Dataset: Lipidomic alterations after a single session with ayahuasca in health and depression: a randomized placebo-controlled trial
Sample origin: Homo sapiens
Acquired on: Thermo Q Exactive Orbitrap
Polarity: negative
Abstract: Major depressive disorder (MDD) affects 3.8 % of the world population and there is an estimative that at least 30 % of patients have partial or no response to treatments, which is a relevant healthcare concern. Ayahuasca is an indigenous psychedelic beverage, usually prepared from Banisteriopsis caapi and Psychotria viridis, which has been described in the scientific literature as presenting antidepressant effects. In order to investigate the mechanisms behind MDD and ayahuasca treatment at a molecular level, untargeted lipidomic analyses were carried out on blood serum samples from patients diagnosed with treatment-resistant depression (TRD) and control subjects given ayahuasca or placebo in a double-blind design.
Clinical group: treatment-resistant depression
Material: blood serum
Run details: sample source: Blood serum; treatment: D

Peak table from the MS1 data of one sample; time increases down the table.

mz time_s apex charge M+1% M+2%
369.1281 692 2.4e5 - - -
247.1188 692 1.8e5 - - -
126.0925 692 1.5e5 - - -
467.2063 693 2.3e5 - - -
687.3635 693 2.2e5 - - -
394.9767 693 2.1e5 - - -
314.1687 693 1.5e5 - - -
387.1663 694 2.5e5 - - -
351.2520 694 2.2e5 - - -
101.0608 694 2.0e5 - - -
745.7807 694 3.2e5 - - -
323.2209 694 2.9e5 - - -
149.0607 694 1.9e5 - - -
670.5744 694 1.8e5 - - -
457.2454 695 2.6e5 - - -
423.1793 695 2.3e5 - - -
418.2155 695 2.2e5 - - -
406.2885 695 2.0e5 - - -
475.2911 695 2.0e5 - - -
273.0983 695 1.9e5 - - -
180.0667 695 1.7e5 - - -
225.9945 695 1.6e5 - - -
485.3085 696 2.3e5 - - -
423.2604 696 1.6e5 - - -
339.1578 696 1.3e5 - - -
125.9948 697 2.3e5 - - -
349.1423 697 2.1e5 - - -
306.0268 697 1.9e5 - - -
759.7962 697 2.8e5 - - -
489.1911 697 2.1e5 - - -
183.1027 698 3.3e5 - - -
475.1751 698 2.6e5 - - -
291.1452 698 2.2e5 - - -
301.0108 698 2.1e5 - - -
495.2250 698 2.0e5 - - -
491.2862 698 1.7e5 - - -
399.2028 699 3.2e5 - - -
302.9992 699 2.5e5 - - -
111.0452 699 1.7e5 - - -
477.2708 699 2.5e5 - - -
451.2108 699 2.4e5 - - -
377.9670 699 2.2e5 - - -
165.0669 699 1.9e5 - - -
477.2341 699 1.8e5 - - -
169.0508 699 1.6e5 - - -
141.0227 700 3.5e5 - - -
422.3024 700 3.0e5 - - -
231.1238 700 2.7e5 - - -
494.2239 700 2.3e5 - - -
214.1087 700 2.2e5 - - -
351.2519 700 2.1e5 - - -
227.0537 700 2.1e5 - - -
577.5933 700 2.0e5 - - -
371.2804 700 1.9e5 - - -
187.0976 701 4.6e5 - - -
283.1182 701 2.3e5 - - -
427.2340 701 1.6e5 - - -
483.1737 701 1.6e5 - - -
208.0156 702 2.3e5 - - -
391.2340 702 2.0e5 - - -
145.0871 702 2.0e5 - - -
515.2841 702 1.9e5 - - -
275.1140 702 1.5e5 - - -
227.1291 702 4.5e5 - - -
381.3738 702 3.6e5 - - -
341.1371 702 2.8e5 - - -
338.2397 702 2.8e5 - - -
150.0019 702 2.5e5 - - -
485.3086 702 2.4e5 - - -
126.0925 702 2.3e5 - - -
139.0765 702 2.2e5 - - -
520.9711 702 2.2e5 - - -
491.2488 702 2.2e5 - - -
343.1399 702 2.0e5 - - -
397.2240 702 1.9e5 - - -
515.3226 702 1.8e5 - - -
380.1575 702 1.6e5 - - -
229.1444 703 4.2e5 - - -
371.2077 703 3.7e5 - - -
385.1874 703 3.3e5 - - -
487.2547 703 2.6e5 - - -
669.2958 703 2.1e5 - - -
415.1975 704 3.9e5 - - -
173.0819 704 3.7e5 - - -
200.1738 704 2.8e5 - - -
127.0401 704 2.4e5 - - -
206.1552 704 2.3e5 - - -
801.8425 704 2.3e5 - - -
144.1111 704 1.9e5 - - -
337.2056 704 1.8e5 - - -
353.1983 704 1.7e5 - - -
517.2652 704 1.7e5 - - -
211.1341 704 3.5e5 - - -
198.9756 704 2.1e5 - - -
178.9783 704 2.1e5 - - -
325.3113 705 4.5e5 - - -
357.1562 705 2.7e5 - - -
459.2240 705 2.4e5 - - -
475.2909 705 2.1e5 - - -
383.2074 705 1.8e5 - - -
